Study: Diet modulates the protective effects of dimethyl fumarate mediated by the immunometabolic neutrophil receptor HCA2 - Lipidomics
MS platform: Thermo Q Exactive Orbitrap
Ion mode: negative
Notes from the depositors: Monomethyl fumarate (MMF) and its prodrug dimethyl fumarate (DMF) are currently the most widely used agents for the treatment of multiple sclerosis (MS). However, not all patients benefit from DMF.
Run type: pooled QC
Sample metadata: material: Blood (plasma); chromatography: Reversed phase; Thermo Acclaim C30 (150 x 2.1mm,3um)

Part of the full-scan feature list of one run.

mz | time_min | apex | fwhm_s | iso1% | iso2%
968.6010 | 16.29 | 6.3e4 | 14 | 62 | -
986.5733 | 16.29 | 6.2e4 | 9 | - | -
918.5866 | 16.29 | 5.9e4 | 14 | - | -
918.7279 | 16.29 | 4.8e4 | 7 | - | -
992.6672 | 16.29 | 4.6e4 | 12 | - | -
956.7098 | 16.29 | 4.6e4 | 10 | - | -
634.6167 | 16.29 | 4.4e4 | 12 | - | -
996.8243 | 16.29 | 4.2e4 | 29 | - | -
928.6208 | 16.29 | 3.7e4 | 9 | - | -
996.6117 | 16.29 | 3.6e4 | 9 | - | -
724.8757 | 16.34 | 2.1e5 | 35 | - | -
602.9156 | 16.34 | 1.6e5 | 28 | - | -
824.5828 | 16.34 | 1.4e5 | 15 | 56 | -
670.9041 | 16.34 | 1.2e5 | 17 | - | -
860.8517 | 16.34 | 9.2e4 | 24 | - | -
960.5615 | 16.34 | 7.4e4 | 14 | 43 | -
1028.5480 | 16.34 | 6.6e4 | 10 | - | -
680.8596 | 16.34 | 6.3e4 | 44 | - | -
384.9364 | 16.34 | 5.7e4 | 32 | - | -
680.6235 | 16.34 | 4.8e4 | 17 | - | -
1096.5352 | 16.34 | 4.3e4 | 10 | - | -
605.8905 | 16.34 | 4.0e4 | 29 | - | -
632.9270 | 16.34 | 3.9e4 | 29 | - | -
466.9396 | 16.34 | 3.7e4 | 34 | - | -
564.9383 | 16.34 | 3.6e4 | 26 | - | -
673.8780 | 16.34 | 3.5e4 | 29 | - | -
588.8998 | 16.38 | 3.6e5 | 32 | 9 | -
922.6955 | 16.38 | 2.9e5 | 22 | 55 | -
520.9118 | 16.38 | 2.8e5 | 35 | 9 | -
656.8880 | 16.38 | 2.5e5 | 28 | 11 | -
792.8639 | 16.38 | 1.3e5 | 26 | - | -
452.9243 | 16.38 | 1.1e5 | 32 | - | -
534.9276 | 16.38 | 1.1e5 | 32 | - | -
738.8911 | 16.38 | 9.1e4 | 26 | - | -
1510.9411 | 16.38 | 8.5e4 | 16 | 90 | 40
578.8715 | 16.38 | 8.1e4 | 15 | - | -
378.1551 | 16.38 | 8.0e4 | 12 | 27 | -
806.8791 | 16.38 | 7.1e4 | 26 | - | -
646.8587 | 16.38 | 6.9e4 | 28 | - | -
734.8303 | 16.38 | 6.7e4 | 35 | - | -
